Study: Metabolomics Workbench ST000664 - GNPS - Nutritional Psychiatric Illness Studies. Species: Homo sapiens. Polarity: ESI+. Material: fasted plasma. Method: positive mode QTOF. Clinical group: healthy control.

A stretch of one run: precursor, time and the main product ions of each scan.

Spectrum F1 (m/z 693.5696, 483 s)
- Small, 0-5%: 295.1941 / 339.2204 / 377.2369 / 395.2580 / 573.4605 / 576.5808
- Medium, 5-20%: 321.2094 / 633.4769
- Large, 20-100%: 693.5599

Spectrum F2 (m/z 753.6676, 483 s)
- Small, 0-5%: 295.1979 / 377.2313 / 426.3179 / 693.5531 / 724.0846 / 751.2491
- Medium, 5-20%: 59.0627 / 321.2129 / 591.4969 / 694.4990 / 723.5795
- Large, 20-100%: 633.4787 / 693.4937 / 753.6682

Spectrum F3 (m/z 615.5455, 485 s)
- Small, 0-5%: 578.5244
- Medium, 5-20%: 313.2744 / 314.2765 / 316.2826 / 339.2880 / 340.2916 / 342.2992 / 579.5181 / 598.5317
- Large, 20-100%: 315.2780 / 341.2957 / 580.5270

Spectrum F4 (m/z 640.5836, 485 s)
- Small, 0-5%: 265.2546 / 603.5323
- Medium, 5-20%: 339.2893 / 604.5342 / 623.5508
- Large, 20-100%: 340.2918 / 341.2955 / 605.5378 / 640.5762

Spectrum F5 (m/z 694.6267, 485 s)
- Small, 0-5%: 407.2505 / 634.4765
- Medium, 5-20%: 100.1127 / 694.6326
- Large, 20-100%: 579.5316

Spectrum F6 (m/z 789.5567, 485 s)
- Small, 0-5%: 116.9681 / 124.9991 / 771.6656
- Medium, 5-20%: 185.0770 / 186.0780 / 789.5580
- Large, 20-100%: 184.0737 / 195.0364

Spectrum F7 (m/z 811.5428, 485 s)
- Small, 0-5%: 263.2546
- Medium, 5-20%: 262.2504 / 613.6082 / 628.5922 / 751.5844 / 787.6708 / 809.6481
- Large, 20-100%: 184.0734 / 217.0177 / 617.5092 / 631.6207 / 752.5836 / 793.6684 / 811.5319

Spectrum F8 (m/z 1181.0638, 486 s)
- Small, 0-5%: 341.3087 / 788.6516
- Medium, 5-20%: 569.5141 / 595.5272 / 836.6497 / 1181.0726
- Large, 20-100%: 313.2742 / 339.2912 / 551.5032 / 577.5173 / 586.5381 / 612.5569

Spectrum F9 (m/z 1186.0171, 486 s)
- Large, 20-100%: 591.4918 / 617.5095 / 1186.0126

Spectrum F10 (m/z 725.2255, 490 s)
- Small, 0-5%: 389.0549 / 427.0148 / 427.3158 / 448.9939 / 473.0279 / 555.0524 / 603.0481 / 665.0376 / 666.4963
- Medium, 5-20%: 59.0629 / 621.0394 / 643.5239 / 665.0129
- Large, 20-100%: 725.2316

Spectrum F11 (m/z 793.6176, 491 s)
- Medium, 5-20%: 59.0629 / 186.0826 / 610.6437 / 732.3013 / 734.4910 / 762.5753 / 784.5685 / 785.5769
- Large, 20-100%: 184.0753 / 185.0760 / 610.6036 / 652.5426 / 734.6149 / 735.5770

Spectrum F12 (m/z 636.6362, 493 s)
- Small, 0-5%: 106.0831 / 313.2750 / 578.5463 / 601.5513
- Medium, 5-20%: 59.0624 / 264.2717 / 337.2688 / 339.2897 / 576.4491 / 618.6099 / 619.5271
- Large, 20-100%: 554.4571 / 601.5195 / 636.6386

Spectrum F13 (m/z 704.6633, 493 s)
- Small, 0-5%: 185.0753 / 262.2552 / 610.5963 / 628.6033 / 628.6255 / 687.4838
- Medium, 5-20%: 59.0623 / 184.0722
- Large, 20-100%: 704.6631

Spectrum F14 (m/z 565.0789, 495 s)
- Small, 0-5%: 116.9688 / 268.9503 / 353.0490
- Medium, 5-20%: 329.0090 / 550.6262 / 565.0811
- Large, 20-100%: 195.0360 / 371.0525

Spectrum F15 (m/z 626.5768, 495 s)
- Small, 0-5%: 341.3015 / 367.3170
- Medium, 5-20%: 313.2767 / 353.3029 / 609.5464
- Large, 20-100%: 327.2888 / 339.2889 / 591.5330 / 626.5680

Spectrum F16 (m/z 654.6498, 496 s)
- Small, 0-5%: 59.0705 / 122.0752
- Medium, 5-20%: 618.6034 / 636.6226 / 637.3207
- Large, 20-100%: 59.0623 / 637.2872 / 637.3365 / 654.6448

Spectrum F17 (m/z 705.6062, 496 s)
- Small, 0-5%: 185.0884 / 629.5984
- Medium, 5-20%: 59.0634
- Large, 20-100%: 184.0718 / 705.6108

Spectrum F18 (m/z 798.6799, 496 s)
- Small, 0-5%: 250.2508 / 282.2762 / 411.0448 / 602.6186 / 636.6220 / 738.5591
- Medium, 5-20%: 184.0732 / 264.2671 / 600.6079
- Large, 20-100%: 618.6158 / 780.6649

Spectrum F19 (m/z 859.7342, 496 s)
- Medium, 5-20%: 184.0729
- Large, 20-100%: 801.6780

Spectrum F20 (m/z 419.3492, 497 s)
- Small, 0-5%: 141.1041
- Medium, 5-20%: 71.0877 / 71.1005 / 85.1025 / 127.1501 / 275.1668 / 332.9883
- Large, 20-100%: 107.0486 / 149.0226 / 149.0611 / 167.0652 / 314.9884 / 384.3103 / 419.3485

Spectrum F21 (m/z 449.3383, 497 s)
- Small, 0-5%: 196.0384 / 197.0415
- Medium, 5-20%: 195.0373 / 254.0975 / 386.3493 / 420.3236
- Large, 20-100%: 59.0625 / 449.3360

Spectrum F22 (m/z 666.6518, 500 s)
- Small, 0-5%: 264.2687 / 282.2779 / 339.2913
- Medium, 5-20%: 300.2909 / 341.2955 / 590.5759 / 630.6088 / 649.5629
- Large, 20-100%: 59.0629 / 311.2949 / 337.2759 / 369.3362 / 631.5665 / 648.6267

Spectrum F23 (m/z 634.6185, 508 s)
- Small, 0-5%: 264.2703 / 586.5968
- Medium, 5-20%: 250.2529 / 280.2606 / 598.5876
- Large, 20-100%: 262.2514 / 616.5997 / 634.6103

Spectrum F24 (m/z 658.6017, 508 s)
- Small, 0-5%: 60.0659 / 62.0621 / 133.0900 / 267.2683 / 341.3051 / 459.2638 / 579.5428 / 581.5415 / 593.3812
- Medium, 5-20%: 579.5212 / 623.5341
- Large, 20-100%: 59.0626 / 580.5374 / 658.6016

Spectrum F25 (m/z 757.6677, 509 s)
- Small, 0-5%: 323.2297 / 324.2272 / 325.2181 / 427.2487 / 636.4904 / 637.5129 / 696.5100 / 698.4990
- Medium, 5-20%: 59.0624 / 184.0741 / 635.4941 / 637.4908
- Large, 20-100%: 697.5154 / 757.6611

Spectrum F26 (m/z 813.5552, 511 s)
- Small, 0-5%: 264.2676 / 265.2725 / 615.6277 / 617.6455
- Medium, 5-20%: 633.6306
- Large, 20-100%: 184.0738 / 217.0186 / 619.5244 / 795.6851 / 813.5498

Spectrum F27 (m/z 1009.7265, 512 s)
- Medium, 5-20%: 184.0737
- Large, 20-100%: 815.6967 / 1009.7196

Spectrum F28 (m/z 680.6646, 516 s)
- Small, 0-5%: 381.2998 / 409.3317 / 435.3430 / 495.2650 / 521.4560 / 551.3259 / 604.5977
- Medium, 5-20%: 59.0632 / 607.3917 / 663.4488
- Large, 20-100%: 383.3146 / 407.3147 / 575.5002 / 680.6631

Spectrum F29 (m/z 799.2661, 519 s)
- Small, 0-5%: 393.0352
- Medium, 5-20%: 59.0627 / 184.0730 / 587.0580
- Large, 20-100%: 217.0179 / 411.0444 / 605.0721

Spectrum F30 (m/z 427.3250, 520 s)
- Small, 0-5%: 184.0756 / 195.0389 / 222.0091 / 232.9832 / 233.0004 / 293.2078 / 295.2115 / 324.8934 / 344.9898
- Medium, 5-20%: 162.9460 / 264.2664 / 337.8599 / 418.3253
- Large, 20-100%: 427.3281

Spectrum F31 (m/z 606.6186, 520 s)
- Small, 0-5%: 81.0743 / 83.0847 / 248.2419 / 265.2523 / 268.2961 / 284.2924 / 604.6064 / 604.6647
- Medium, 5-20%: 266.2834 / 340.3552
- Large, 20-100%: 588.6044 / 606.6136

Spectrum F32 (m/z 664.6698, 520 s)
- Small, 0-5%: 278.2843 / 279.2883 / 297.3038 / 440.1964 / 496.2759 / 606.5625 / 606.6166 / 628.6245 / 629.5270 / 629.5511 / 647.5497
- Medium, 5-20%: 59.0628 / 646.6345
- Large, 20-100%: 664.6669

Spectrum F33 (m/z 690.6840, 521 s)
- Small, 0-5%: 184.0767 / 369.3357 / 369.3520 / 369.3715 / 370.3539 / 621.5397 / 632.6358 / 655.5597
- Medium, 5-20%: 59.0630
- Large, 20-100%: 690.6816

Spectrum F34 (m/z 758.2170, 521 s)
- Small, 0-5%: 147.0645 / 221.0843 / 295.1005 / 299.0657 / 326.9676 / 741.2003
- Medium, 5-20%: 281.0517 / 341.0189 / 355.0709 / 415.0325 / 429.0895 / 503.1011
- Large, 20-100%: 184.0733 / 758.2188

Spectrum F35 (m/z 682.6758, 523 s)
- Small, 0-5%: 60.0664 / 265.2717 / 369.3505 / 552.3403 / 553.3358 / 601.6069 / 606.6115 / 624.6339 / 637.6288 / 665.4739
- Medium, 5-20%: 619.6176 / 647.5857
- Large, 20-100%: 59.0624 / 682.6774

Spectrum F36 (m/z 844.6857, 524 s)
- Small, 0-5%: 59.0622 / 195.0347 / 545.4235 / 668.6159 / 784.5753 / 837.6735 / 841.9762
- Medium, 5-20%: 184.0730 / 786.5983
- Large, 20-100%: 844.6739

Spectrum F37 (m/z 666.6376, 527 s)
- Small, 0-5%: 252.2661 / 282.2761 / 384.3959 / 649.5668
- Medium, 5-20%: 311.2931 / 339.2925 / 367.3224 / 618.6262
- Large, 20-100%: 264.2688 / 369.3492 / 630.6202 / 631.5637 / 648.6260 / 666.6322

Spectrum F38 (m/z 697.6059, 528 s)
- Small, 0-5%: 176.1508 / 189.1611 / 233.2222 / 312.2276 / 580.5222 / 582.5367 / 599.5015
- Medium, 5-20%: 59.0627 / 369.3471 / 369.3604 / 582.5475 / 680.5613
- Large, 20-100%: 370.3511 / 697.6035

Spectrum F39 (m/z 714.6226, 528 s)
- Small, 0-5%: 163.1530 / 191.1081 / 413.3087
- Medium, 5-20%: 267.2680 / 369.3502 / 395.3185 / 413.3242 / 607.5789 / 697.6222
- Large, 20-100%: 341.3018 / 607.5548 / 679.5877 / 697.5946 / 714.6183

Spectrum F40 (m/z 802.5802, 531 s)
- Small, 0-5%: 185.0763 / 247.0681 / 575.4985
- Medium, 5-20%: 267.2651 / 483.3866 / 571.4639 / 573.4827 / 785.5491 / 785.6382
- Large, 20-100%: 184.0733 / 341.3053 / 359.3143 / 427.2502 / 802.5877

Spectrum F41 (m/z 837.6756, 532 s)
- Small, 0-5%: 184.0739 / 361.2744 / 362.2739 / 476.3878 / 477.3930 / 696.6340 / 835.0287
- Medium, 5-20%: 654.6096 / 778.6065
- Large, 20-100%: 837.6765

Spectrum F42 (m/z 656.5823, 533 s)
- Small, 0-5%: 239.2357 / 309.0430 / 313.2699 / 495.4323 / 639.5499
- Medium, 5-20%: 341.3081 / 355.2833 / 411.3409 / 439.3735 / 523.4672 / 579.5280
- Large, 20-100%: 383.3120 / 551.4981 / 656.5779

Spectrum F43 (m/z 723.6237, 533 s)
- Small, 0-5%: 59.0628 / 341.3079 / 603.4943
- Medium, 5-20%: 341.2374 / 379.2509 / 397.2595 / 681.5211 / 706.4988
- Large, 20-100%: 323.2241 / 663.5189

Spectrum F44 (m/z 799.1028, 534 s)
- Small, 0-5%: 341.3005 / 393.0315
- Medium, 5-20%: 184.0733 / 587.0632 / 799.1022
- Large, 20-100%: 217.0165 / 411.0437 / 605.0692

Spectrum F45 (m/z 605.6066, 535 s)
- Medium, 5-20%: 411.0364 / 605.6124
- Large, 20-100%: 217.0135 / 217.0237 / 411.0510

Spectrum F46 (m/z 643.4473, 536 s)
- Small, 0-5%: 267.2681 / 268.2712 / 606.6211 / 609.6036 / 609.9725 / 610.5588
- Medium, 5-20%: 610.1840 / 626.5778
- Large, 20-100%: 341.3040 / 342.3079 / 607.5637 / 608.5654

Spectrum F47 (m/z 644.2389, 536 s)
- Small, 0-5%: 607.5610
- Medium, 5-20%: 341.3041 / 343.3104
- Large, 20-100%: 342.3076 / 608.5652 / 609.5691

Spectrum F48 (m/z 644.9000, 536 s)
- Small, 0-5%: 608.5673 / 627.5808
- Medium, 5-20%: 341.3042 / 342.3081 / 343.3108 / 607.5665
- Large, 20-100%: 609.5679

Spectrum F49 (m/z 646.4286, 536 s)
- Small, 0-5%: 345.3149
- Medium, 5-20%: 342.3083 / 343.3099 / 344.3143 / 609.5687 / 610.5738
- Large, 20-100%: 611.5753

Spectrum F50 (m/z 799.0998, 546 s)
- Small, 0-5%: 393.0352 / 587.0598
- Large, 20-100%: 217.0177 / 411.0458 / 605.0734 / 799.1005

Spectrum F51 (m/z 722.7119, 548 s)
- Small, 0-5%: 423.3508 / 425.3631 / 449.3555 / 463.3758 / 477.3904 / 575.4995 / 607.5593 / 646.6447 / 671.5803 / 704.6972 / 705.4999
- Medium, 5-20%: 59.0627 / 369.3476
- Large, 20-100%: 722.7113

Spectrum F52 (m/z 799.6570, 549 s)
- Small, 0-5%: 59.0632 / 218.0193 / 339.2835 / 412.0490 / 605.0781 / 606.0797 / 737.5372 / 739.5519 / 740.5606 / 782.6862
- Medium, 5-20%: 184.0724 / 217.0172 / 411.0464
- Large, 20-100%: 799.6550

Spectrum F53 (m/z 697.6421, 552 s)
- Medium, 5-20%: 339.2865 / 341.3093 / 369.3463 / 370.3572 / 424.3484 / 537.4730 / 581.5308 / 662.6176 / 680.5530
- Large, 20-100%: 59.0626 / 538.4858 / 582.5435 / 652.6493 / 679.6614

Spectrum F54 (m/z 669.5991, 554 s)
- Medium, 5-20%: 137.0209 / 217.0188 / 237.0829 / 287.2868
- Large, 20-100%: 59.0627 / 329.2395 / 369.3412 / 369.3633 / 370.3560 / 403.2792 / 403.2933 / 634.5710 / 634.6065 / 651.6935

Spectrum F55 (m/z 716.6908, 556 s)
- Large, 20-100%: 59.0631 / 716.6902

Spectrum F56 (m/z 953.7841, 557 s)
- Small, 0-5%: 59.0628 / 184.0748 / 185.0777 / 279.1595 / 360.3645 / 675.6636 / 759.6319 / 893.6588
- Medium, 5-20%: 640.6328 / 758.5560
- Large, 20-100%: 759.5685 / 953.7853

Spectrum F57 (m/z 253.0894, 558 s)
- Small, 0-5%: 88.9372 / 114.9524 / 152.9892
- Medium, 5-20%: 134.9787 / 253.0903
- Large, 20-100%: 59.0631 / 116.9684 / 195.0362

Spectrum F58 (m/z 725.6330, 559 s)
- Small, 0-5%: 195.0396 / 452.3862 / 454.3848 / 454.4037 / 465.3931 / 466.3996 / 480.4137 / 494.4229 / 508.4367 / 536.4791 / 628.5067
- Medium, 5-20%: 59.0620 / 522.4659
- Large, 20-100%: 725.6413

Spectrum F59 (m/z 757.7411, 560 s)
- Small, 0-5%: 83.0882 / 184.0736 / 355.2480 / 356.2526 / 357.2757 / 696.5887 / 697.5500 / 715.6104
- Medium, 5-20%: 337.2431 / 338.2415
- Large, 20-100%: 100.1126 / 675.5862 / 697.5847 / 757.7374

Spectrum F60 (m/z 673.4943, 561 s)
- Small, 0-5%: 341.3088 / 342.2990 / 343.3096 / 358.3328 / 358.3475 / 369.3304 / 369.3511 / 370.3475 / 371.3391 / 636.6018
- Medium, 5-20%: 635.6066 / 637.6092
- Large, 20-100%: 638.6072

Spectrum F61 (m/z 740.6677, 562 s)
- Medium, 5-20%: 360.3509 / 369.3525 / 578.5007 / 682.6338 / 705.4551 / 705.5935
- Large, 20-100%: 59.0625 / 442.3958 / 467.3726 / 658.6397 / 680.6080 / 680.6332 / 681.6083 / 681.6366

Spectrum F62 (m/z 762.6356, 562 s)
- Medium, 5-20%: 745.6324
- Large, 20-100%: 463.3773 / 465.3919 / 467.4072 / 489.3922 / 491.4071 / 517.4233 / 519.4406 / 545.4523 / 547.4689 / 573.4833 / 575.4982 / 601.5157 / 680.6186

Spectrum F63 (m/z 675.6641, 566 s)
- Small, 0-5%: 658.6371
- Medium, 5-20%: 360.3516 / 675.6613
- Large, 20-100%: 640.6258

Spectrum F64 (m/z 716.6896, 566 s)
- Small, 0-5%: 356.9813 / 575.5054 / 609.2587 / 640.6033 / 647.5565
- Large, 20-100%: 59.0627 / 716.6857

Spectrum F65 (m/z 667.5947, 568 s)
- Medium, 5-20%: 59.0626 / 95.0870 / 667.6038
- Large, 20-100%: 341.2983 / 369.3476 / 370.3585 / 649.5859 / 649.6210

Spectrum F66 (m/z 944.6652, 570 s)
- Small, 0-5%: 267.2685 / 389.1470 / 427.2437 / 487.2216
- Medium, 5-20%: 341.3064 / 471.2260 / 485.2324 / 553.3079 / 625.4631 / 909.6310 / 927.6331
- Large, 20-100%: 359.3157 / 483.3845 / 569.3304

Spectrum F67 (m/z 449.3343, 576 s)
- Small, 0-5%: 262.8407
- Medium, 5-20%: 116.9691 / 197.0401 / 254.1013
- Large, 20-100%: 59.0632 / 195.0342 / 255.0906

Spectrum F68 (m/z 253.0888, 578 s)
- Small, 0-5%: 152.9887
- Medium, 5-20%: 134.9785 / 253.0898
- Large, 20-100%: 59.0634 / 116.9685 / 195.0367

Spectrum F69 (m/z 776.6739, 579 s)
- Small, 0-5%: 477.3968 / 502.4996 / 505.4234 / 519.4393 / 531.4363 / 547.4731 / 549.4838 / 563.5049
- Medium, 5-20%: 264.2681 / 479.4031 / 503.4088
- Large, 20-100%: 575.4985 / 758.7373 / 776.6707

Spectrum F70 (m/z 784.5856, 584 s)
- Small, 0-5%: 185.0762 / 483.3708 / 497.3806 / 541.4199 / 552.5049 / 647.5478 / 664.5394 / 724.5261 / 724.5604 / 725.5096 / 735.6294 / 767.6661
- Medium, 5-20%: 184.0731
- Large, 20-100%: 784.5801

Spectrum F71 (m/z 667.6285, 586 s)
- Medium, 5-20%: 147.1168
- Large, 20-100%: 59.0630 / 369.3498 / 370.3569

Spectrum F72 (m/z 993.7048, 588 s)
- Small, 0-5%: 695.4929 / 799.6497 / 933.6242 / 976.7329
- Medium, 5-20%: 116.9677 / 647.5008 / 648.5089
- Large, 20-100%: 195.0352 / 993.7055

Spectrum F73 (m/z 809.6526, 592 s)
- Small, 0-5%: 60.0655 / 184.0730 / 507.4528 / 547.4959 / 553.4116 / 561.4852 / 626.5162 / 626.5754 / 626.6014 / 647.5633 / 750.5034 / 750.5632
- Medium, 5-20%: 59.0631
- Large, 20-100%: 809.6617

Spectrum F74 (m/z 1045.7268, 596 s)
- Small, 0-5%: 116.9685 / 823.6650 / 851.7062
- Large, 20-100%: 195.0363 / 1045.7367

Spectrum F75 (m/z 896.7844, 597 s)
- Medium, 5-20%: 573.4818 / 596.4708 / 603.5222 / 624.5039 / 625.5066 / 861.7172
- Large, 20-100%: 574.4881 / 575.4913 / 597.4794 / 598.4866 / 599.4926 / 600.5029 / 601.5063 / 879.7283

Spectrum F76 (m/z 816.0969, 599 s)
- Small, 0-5%: 86.0972 / 341.3092 / 577.4952 / 577.5435 / 603.5416 / 798.0593
- Medium, 5-20%: 519.4327 / 549.4946 / 577.5137 / 691.6797 / 798.7193
- Large, 20-100%: 184.0734 / 516.5106 / 758.5773

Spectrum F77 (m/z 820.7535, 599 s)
- Large, 20-100%: 520.4426 / 521.4510 / 522.4582 / 523.4628 / 546.4584 / 547.4631 / 548.4736 / 549.4777 / 574.4886 / 575.4934 / 576.5040 / 577.5070 / 603.5234 / 803.7002

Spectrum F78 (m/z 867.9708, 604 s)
- Medium, 5-20%: 785.6603 / 809.5601
- Large, 20-100%: 523.4688 / 535.4758 / 547.4711 / 561.4902 / 564.8031 / 573.4901 / 578.5287 / 579.5236 / 580.5289 / 595.4686 / 623.4987 / 850.7483

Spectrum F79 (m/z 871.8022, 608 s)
- Medium, 5-20%: 578.5211 / 836.7169
- Large, 20-100%: 549.4872 / 550.4908 / 572.4749 / 573.4871 / 574.4900 / 575.5023 / 576.5052 / 597.4870 / 598.4900 / 599.5024 / 600.5052 / 854.7277

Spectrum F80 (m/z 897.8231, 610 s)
- Medium, 5-20%: 574.4898 / 623.5020 / 862.7335
- Large, 20-100%: 575.5016 / 576.5051 / 597.4861 / 598.4886 / 599.5010 / 600.5045 / 601.5173 / 602.5203 / 624.5050 / 626.5201 / 880.7419

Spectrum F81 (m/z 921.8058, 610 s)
- Medium, 5-20%: 311.2369 / 313.2739 / 574.4879 / 599.5005 / 600.5027 / 622.4891 / 623.5022 / 647.5004 / 650.5207
- Large, 20-100%: 575.5012 / 576.5052 / 624.5038 / 648.5037 / 904.7426

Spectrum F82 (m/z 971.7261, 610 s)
- Medium, 5-20%: 293.2296 / 311.2358 / 649.5148 / 672.5026 / 698.5218 / 851.7074 / 889.7161
- Large, 20-100%: 195.0365 / 623.5026 / 624.5059 / 625.5178 / 626.5204 / 650.5172 / 954.7606

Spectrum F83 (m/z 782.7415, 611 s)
- Small, 0-5%: 481.4252
- Medium, 5-20%: 184.0726 / 495.4393 / 551.5023 / 565.5218
- Large, 20-100%: 509.4557 / 523.4699 / 537.4867

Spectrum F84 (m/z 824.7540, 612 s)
- Small, 0-5%: 553.4971
- Medium, 5-20%: 523.4659 / 524.4665 / 525.4730 / 526.4803 / 527.4827 / 549.4750 / 550.4806 / 551.4875 / 552.5027 / 577.5101 / 578.5101 / 579.5185
- Large, 20-100%: 824.7473

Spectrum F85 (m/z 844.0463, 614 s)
- Medium, 5-20%: 287.2312 / 313.2759 / 573.4892 / 827.7316
- Large, 20-100%: 184.0715 / 523.4757 / 544.5353 / 545.4629 / 547.4792 / 571.4596 / 576.5249 / 577.5109 / 599.4869 / 786.5897

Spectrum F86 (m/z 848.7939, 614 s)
- Medium, 5-20%: 547.4700 / 552.5042
- Large, 20-100%: 548.4744 / 549.4811 / 550.4894 / 551.4932 / 573.4858 / 574.4901 / 575.4939 / 576.5050 / 577.5084 / 602.5200 / 603.5244 / 831.7325

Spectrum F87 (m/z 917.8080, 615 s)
- Small, 0-5%: 59.0629 / 575.5001 / 576.5003 / 597.4884 / 601.5200 / 602.5241 / 603.5372 / 621.4974
- Medium, 5-20%: 604.5378 / 605.5483 / 606.5513 / 877.7198 / 900.7692
- Large, 20-100%: 917.7964

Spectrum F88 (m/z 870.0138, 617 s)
- Medium, 5-20%: 853.7055
- Large, 20-100%: 313.2774 / 523.4600 / 523.4691 / 524.4802 / 543.4739 / 549.4669 / 573.4778 / 597.4980 / 599.5096 / 623.4935 / 624.5159 / 852.7004 / 855.7379

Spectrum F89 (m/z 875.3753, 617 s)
- Medium, 5-20%: 573.4861 / 599.5006 / 603.5261
- Large, 20-100%: 574.4900 / 575.4984 / 576.5065 / 577.5095 / 578.5156 / 579.5212 / 600.5050 / 601.5098 / 602.5171 / 857.7486 / 858.7502

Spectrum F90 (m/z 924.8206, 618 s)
- Medium, 5-20%: 575.5009 / 603.5278
- Large, 20-100%: 576.5057 / 577.5132 / 578.5217 / 579.5252 / 599.5020 / 601.5177 / 624.5054 / 625.5160 / 627.5328 / 650.5212 / 651.5247 / 907.7679

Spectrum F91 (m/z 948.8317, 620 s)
- Small, 0-5%: 599.5026
- Medium, 5-20%: 311.2371 / 313.2578 / 339.2874 / 623.5008 / 625.5140
- Large, 20-100%: 575.5003 / 601.5154 / 603.5317 / 627.5312 / 649.5156 / 651.5308 / 675.5314 / 931.7704
